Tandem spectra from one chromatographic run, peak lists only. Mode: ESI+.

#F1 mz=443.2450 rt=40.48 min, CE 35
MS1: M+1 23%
146.944, 17 | 205.015, 100 | 221.191, 6 | 279.180, 6 | 296.309, 4 | 297.221, 52 | 425.247, 39

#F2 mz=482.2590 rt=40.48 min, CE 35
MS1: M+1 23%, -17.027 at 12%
134.892, 4 | 147.040, 5 | 152.931, 17 | 171.082, 100 | 231.226, 7 | 243.182, 4 | 250.972, 7 | 271.026, 5 | 277.264, 4 | 285.174, 5 | 315.110, 6 | 317.299, 4 | 319.074, 5 | 320.168, 18 | 331.787, 5 | 335.386, 5 | 342.792, 6 | 352.075, 8 | 360.201, 18 | 369.345, 7 | 377.130, 4 | 393.470, 8 | 400.338, 10 | 402.077, 6 | 424.420, 40 | 425.453, 14 | 436.371, 12 | 438.377, 4 | 446.143, 10 | 446.839, 25 | 455.228, 22 | 464.195, 87 | 465.061, 23 | 473.122, 7

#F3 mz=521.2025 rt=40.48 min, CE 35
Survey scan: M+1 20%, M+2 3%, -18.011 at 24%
163.058, 100 | 163.958, 11 | 165.124, 7 | 236.956, 7 | 245.236, 19 | 250.854, 32 | 252.201, 14 | 255.096, 12 | 259.127, 14 | 273.047, 51 | 283.299, 10 | 310.168, 8 | 311.143, 12 | 315.287, 19 | 323.020, 19 | 331.286, 12 | 341.282, 23 | 345.255, 81 | 346.324, 93 | 347.353, 30 | 359.194, 88 | 362.928, 8 | 380.937, 12 | 383.357, 8 | 389.247, 19 | 393.325, 68 | 399.318, 7 | 407.207, 21 | 445.006, 19 | 458.304, 15 | 460.459, 8 | 475.161, 7 | 477.331, 11 | 485.092, 26 | 502.506, 30 | 503.401, 93

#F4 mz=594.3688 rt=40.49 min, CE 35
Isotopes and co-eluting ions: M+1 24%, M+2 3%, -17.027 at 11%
577.220, 100

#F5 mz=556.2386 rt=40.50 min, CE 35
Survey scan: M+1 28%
193.802, 11 | 221.193, 6 | 243.177, 13 | 259.077, 7 | 289.692, 11 | 291.058, 9 | 308.991, 9 | 311.112, 7 | 312.086, 12 | 341.274, 10 | 342.105, 7 | 345.005, 7 | 359.004, 20 | 360.110, 34 | 363.077, 11 | 376.979, 35 | 393.030, 8 | 395.409, 38 | 409.822, 8 | 411.256, 7 | 417.141, 8 | 431.329, 7 | 433.315, 19 | 464.321, 10 | 486.416, 7 | 492.324, 9 | 502.823, 12 | 503.737, 23 | 513.385, 6 | 520.459, 7 | 521.286, 19 | 535.387, 7 | 539.129, 100 | 541.712, 7 | 544.171, 7 | 548.316, 15

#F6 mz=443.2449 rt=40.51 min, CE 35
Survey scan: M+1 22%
147.072, 16 | 205.000, 100 | 221.132, 6 | 279.246, 5 | 297.137, 49 | 425.266, 36

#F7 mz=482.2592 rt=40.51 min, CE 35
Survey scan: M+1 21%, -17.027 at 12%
153.041, 16 | 170.825, 100 | 172.092, 4 | 194.813, 7 | 208.091, 4 | 214.161, 5 | 267.272, 7 | 284.022, 7 | 284.915, 5 | 293.686, 8 | 306.065, 6 | 317.148, 4 | 320.016, 10 | 336.278, 7 | 342.244, 11 | 351.144, 7 | 352.188, 12 | 360.330, 5 | 361.957, 4 | 392.232, 4 | 401.294, 7 | 414.412, 9 | 417.323, 4 | 419.020, 7 | 424.085, 58 | 427.805, 9 | 437.068, 6 | 438.056, 8 | 439.061, 5 | 460.382, 8 | 464.418, 65 | 466.312, 13 | 473.266, 6

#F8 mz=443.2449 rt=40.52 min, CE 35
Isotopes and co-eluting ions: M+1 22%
146.970, 17 | 147.965, 5 | 205.067, 100 | 206.104, 37 | 221.096, 7 | 279.187, 5 | 297.222, 47 | 298.217, 28 | 425.291, 23 | 426.294, 28

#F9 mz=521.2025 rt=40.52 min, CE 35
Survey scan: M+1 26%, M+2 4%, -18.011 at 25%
162.889, 57 | 182.956, 7 | 187.114, 8 | 216.951, 8 | 227.087, 11 | 231.231, 27 | 245.055, 13 | 248.891, 7 | 251.217, 6 | 255.158, 7 | 273.065, 28 | 291.266, 11 | 297.172, 6 | 314.998, 10 | 323.169, 16 | 341.122, 20 | 345.387, 64 | 346.251, 63 | 351.074, 10 | 359.364, 25 | 389.414, 8 | 390.972, 6 | 393.298, 40 | 407.330, 27 | 416.945, 14 | 431.138, 8 | 445.207, 19 | 458.848, 8 | 462.877, 6 | 477.283, 16 | 485.069, 18 | 495.083, 8 | 502.786, 61 | 503.386, 100 | 504.471, 19 | 512.110, 18

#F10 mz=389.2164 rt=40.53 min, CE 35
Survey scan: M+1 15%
189.090, 17 | 209.099, 20 | 227.038, 30 | 231.203, 27 | 269.305, 5 | 284.879, 4 | 294.166, 5 | 297.281, 10 | 301.068, 13 | 317.237, 6 | 327.218, 32 | 329.314, 24 | 332.952, 7 | 343.423, 56 | 345.238, 14 | 352.984, 17 | 356.940, 24 | 361.002, 8 | 371.102, 100 | 374.310, 8 | 375.176, 7

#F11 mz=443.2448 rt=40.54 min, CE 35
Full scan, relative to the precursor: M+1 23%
147.000, 17 | 205.024, 100 | 221.165, 7 | 279.187, 6 | 297.145, 54 | 425.224, 37

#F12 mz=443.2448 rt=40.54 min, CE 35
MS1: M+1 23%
146.990, 17 | 147.941, 8 | 205.124, 100 | 206.099, 51 | 221.049, 5 | 279.151, 5 | 280.302, 4 | 297.238, 42 | 298.324, 34 | 425.238, 13 | 426.269, 43

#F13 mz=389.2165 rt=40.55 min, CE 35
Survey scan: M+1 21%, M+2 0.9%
126.951, 18 | 152.993, 6 | 163.055, 5 | 186.952, 6 | 191.210, 7 | 199.203, 8 | 207.030, 9 | 209.216, 22 | 213.122, 7 | 223.130, 6 | 230.992, 8 | 233.215, 5 | 235.167, 8 | 247.111, 21 | 254.293, 9 | 273.151, 16 | 285.113, 9 | 286.768, 9 | 294.973, 6 | 307.268, 17 | 315.003, 5 | 316.351, 7 | 327.195, 50 | 328.401, 4 | 329.039, 5 | 330.997, 15 | 343.255, 100 | 353.161, 18 | 357.227, 27 | 359.417, 10 | 361.416, 14 | 362.182, 4 | 371.163, 65 | 374.669, 6 | 375.370, 8

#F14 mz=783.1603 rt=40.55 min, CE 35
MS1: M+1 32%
287.096, 27 | 329.107, 5 | 517.235, 7 | 535.105, 100 | 577.010, 4 | 765.056, 5

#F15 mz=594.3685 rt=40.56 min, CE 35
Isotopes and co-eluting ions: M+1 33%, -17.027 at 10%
577.176, 100

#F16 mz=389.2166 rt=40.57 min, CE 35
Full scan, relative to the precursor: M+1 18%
155.087, 5 | 190.967, 6 | 209.147, 17 | 210.829, 5 | 227.136, 14 | 267.263, 5 | 269.134, 7 | 281.195, 4 | 285.171, 9 | 286.020, 8 | 320.032, 6 | 327.143, 29 | 329.224, 11 | 335.182, 4 | 343.062, 10 | 345.174, 10 | 348.043, 8 | 357.214, 24 | 361.344, 19 | 371.151, 100 | 380.154, 4 | 380.826, 6

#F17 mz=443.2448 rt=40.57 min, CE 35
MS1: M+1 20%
146.988, 17 | 148.042, 4 | 205.070, 100 | 206.097, 38 | 221.116, 6 | 279.156, 5 | 297.211, 43 | 298.259, 29 | 425.240, 19 | 426.252, 31

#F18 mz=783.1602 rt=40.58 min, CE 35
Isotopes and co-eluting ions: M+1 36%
287.110, 26 | 329.191, 5 | 517.224, 7 | 535.092, 100 | 577.091, 4

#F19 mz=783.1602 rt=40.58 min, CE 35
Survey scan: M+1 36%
287.077, 21 | 288.146, 20 | 329.083, 7 | 330.185, 6 | 517.010, 4 | 518.130, 13 | 535.119, 41 | 536.227, 100 | 560.233, 6 | 578.135, 8 | 748.073, 5 | 766.103, 10

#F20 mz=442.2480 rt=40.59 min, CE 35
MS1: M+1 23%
146.983, 22 | 204.224, 43 | 205.064, 100 | 221.110, 6 | 278.232, 5 | 296.222, 55 | 297.213, 19 | 424.235, 31 | 425.301, 28

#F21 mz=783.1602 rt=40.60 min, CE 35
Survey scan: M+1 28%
287.089, 23 | 288.074, 18 | 329.126, 5 | 330.266, 5 | 517.156, 6 | 518.138, 10 | 535.057, 38 | 536.154, 100 | 560.193, 5 | 578.051, 8 | 766.055, 9

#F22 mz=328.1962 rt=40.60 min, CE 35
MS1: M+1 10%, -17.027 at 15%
311.101, 100

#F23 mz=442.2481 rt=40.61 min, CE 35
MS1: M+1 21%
146.936, 21 | 204.114, 38 | 205.073, 100 | 221.169, 7 | 278.245, 6 | 296.185, 61 | 297.303, 13 | 424.292, 31 | 425.258, 21

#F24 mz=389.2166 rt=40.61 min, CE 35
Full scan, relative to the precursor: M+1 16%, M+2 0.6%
123.993, 14 | 127.911, 14 | 173.127, 8 | 210.137, 30 | 226.945, 15 | 232.811, 13 | 246.918, 23 | 255.185, 22 | 261.260, 14 | 274.176, 19 | 286.076, 35 | 290.213, 11 | 314.718, 18 | 319.211, 19 | 327.310, 13 | 331.348, 12 | 334.185, 13 | 336.910, 13 | 345.296, 16 | 353.888, 13 | 358.162, 8 | 360.118, 18 | 363.399, 13 | 372.228, 78 | 373.245, 100 | 375.371, 12 | 376.432, 28 | 380.706, 28

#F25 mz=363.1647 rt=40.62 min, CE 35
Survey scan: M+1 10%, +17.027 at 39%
136.993, 6 | 147.090, 5 | 155.041, 5 | 170.969, 5 | 183.072, 46 | 193.095, 26 | 200.954, 16 | 221.027, 5 | 229.034, 4 | 257.189, 8 | 274.342, 7 | 285.005, 5 | 299.276, 22 | 303.295, 5 | 305.323, 15 | 317.131, 84 | 319.138, 7 | 327.232, 13 | 335.343, 38 | 345.102, 100

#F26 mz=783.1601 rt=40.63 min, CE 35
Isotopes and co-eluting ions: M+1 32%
287.029, 27 | 288.127, 19 | 329.099, 5 | 330.168, 5 | 517.229, 5 | 518.113, 10 | 535.214, 51 | 536.185, 100 | 577.978, 7 | 748.119, 5 | 766.083, 11

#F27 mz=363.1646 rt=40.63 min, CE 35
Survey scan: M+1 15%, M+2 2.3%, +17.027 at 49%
165.077, 6 | 182.920, 24 | 193.093, 13 | 200.845, 19 | 261.282, 5 | 289.356, 5 | 299.206, 12 | 303.189, 4 | 305.260, 8 | 309.331, 4 | 317.112, 60 | 319.247, 5 | 331.098, 4 | 335.305, 29 | 345.055, 100

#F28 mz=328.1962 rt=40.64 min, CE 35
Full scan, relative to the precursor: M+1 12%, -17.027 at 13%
311.081, 100

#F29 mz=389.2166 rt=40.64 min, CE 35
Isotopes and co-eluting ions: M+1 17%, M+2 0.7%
127.107, 27 | 189.221, 45 | 191.178, 25 | 192.077, 55 | 209.062, 46 | 282.243, 72 | 283.716, 35 | 286.114, 64 | 307.270, 23 | 309.993, 58 | 328.192, 21 | 329.081, 21 | 331.138, 46 | 333.255, 48 | 340.138, 30 | 345.886, 68 | 347.213, 23 | 348.340, 53 | 353.951, 36 | 358.118, 100 | 362.251, 89 | 372.297, 71 | 373.348, 85 | 381.020, 32

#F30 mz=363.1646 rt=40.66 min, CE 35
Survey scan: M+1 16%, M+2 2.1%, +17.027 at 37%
155.077, 6 | 183.014, 29 | 193.173, 7 | 201.104, 18 | 299.206, 7 | 305.248, 5 | 317.189, 33 | 320.313, 4 | 335.244, 12 | 345.147, 100

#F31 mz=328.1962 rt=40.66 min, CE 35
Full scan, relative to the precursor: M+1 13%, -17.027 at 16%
311.072, 100

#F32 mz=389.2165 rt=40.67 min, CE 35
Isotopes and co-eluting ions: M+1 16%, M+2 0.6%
170.090, 14 | 177.032, 7 | 179.881, 9 | 200.090, 20 | 209.864, 10 | 228.123, 23 | 257.071, 7 | 269.956, 15 | 284.261, 27 | 309.323, 32 | 330.159, 26 | 331.405, 37 | 337.160, 8 | 344.180, 12 | 344.928, 10 | 358.983, 15 | 363.297, 15 | 372.037, 100 | 373.099, 16 | 374.267, 14 | 376.138, 27

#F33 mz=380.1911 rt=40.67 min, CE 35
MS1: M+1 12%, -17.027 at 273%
204.993, 13 | 206.171, 11 | 218.254, 9 | 237.264, 14 | 253.231, 6 | 257.920, 17 | 275.867, 11 | 290.172, 16 | 294.308, 5 | 320.144, 38 | 333.961, 11 | 337.017, 23 | 338.310, 100 | 352.686, 10 | 362.319, 77 | 363.245, 13 | 366.057, 22

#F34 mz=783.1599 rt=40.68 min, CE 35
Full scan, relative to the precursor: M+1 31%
287.060, 28 | 288.069, 18 | 289.093, 13 | 329.133, 6 | 331.035, 4 | 517.042, 5 | 518.052, 6 | 519.152, 13 | 535.065, 36 | 536.225, 64 | 537.109, 100 | 560.820, 6 | 579.146, 9 | 749.078, 6 | 767.025, 14

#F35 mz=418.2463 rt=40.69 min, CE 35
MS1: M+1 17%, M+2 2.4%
365.110, 100 | 382.895, 19

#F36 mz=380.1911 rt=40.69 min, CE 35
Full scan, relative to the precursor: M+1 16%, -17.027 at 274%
208.235, 13 | 238.987, 20 | 248.182, 16 | 251.283, 10 | 260.079, 9 | 294.118, 24 | 306.013, 7 | 309.866, 7 | 319.312, 36 | 334.167, 27 | 337.070, 31 | 338.229, 89 | 346.035, 6 | 349.323, 17 | 350.293, 23 | 351.404, 13 | 362.169, 100 | 365.115, 13 | 365.773, 13

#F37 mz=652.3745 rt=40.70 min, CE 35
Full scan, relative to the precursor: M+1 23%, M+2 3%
473.135, 100

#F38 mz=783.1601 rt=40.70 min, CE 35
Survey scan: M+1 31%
287.090, 29 | 288.069, 16 | 289.162, 13 | 329.162, 8 | 330.143, 6 | 517.106, 4 | 518.183, 4 | 519.162, 8 | 535.038, 31 | 536.067, 53 | 537.159, 100 | 579.246, 10 | 749.255, 6 | 767.068, 15

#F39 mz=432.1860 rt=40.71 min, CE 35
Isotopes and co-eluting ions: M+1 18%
148.973, 18 | 169.919, 23 | 222.864, 19 | 255.291, 22 | 313.258, 16 | 322.391, 31 | 324.232, 41 | 327.096, 100 | 373.183, 17 | 379.054, 26 | 387.304, 15 | 395.425, 37 | 399.194, 30 | 405.225, 59 | 414.229, 84 | 415.027, 41 | 418.244, 25

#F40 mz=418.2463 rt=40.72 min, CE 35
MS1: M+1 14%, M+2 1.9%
365.178, 100 | 382.651, 9

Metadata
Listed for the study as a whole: Petroselinum crispum, blank sample
Mass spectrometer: LTQ-FT (Thermo Fisher Scientific)
Sample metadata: treatment: greenhouse grown, 15N labeled; tissue: shoot; organism: Petroselinum crispum
Study: LC-MS analysis of parsley
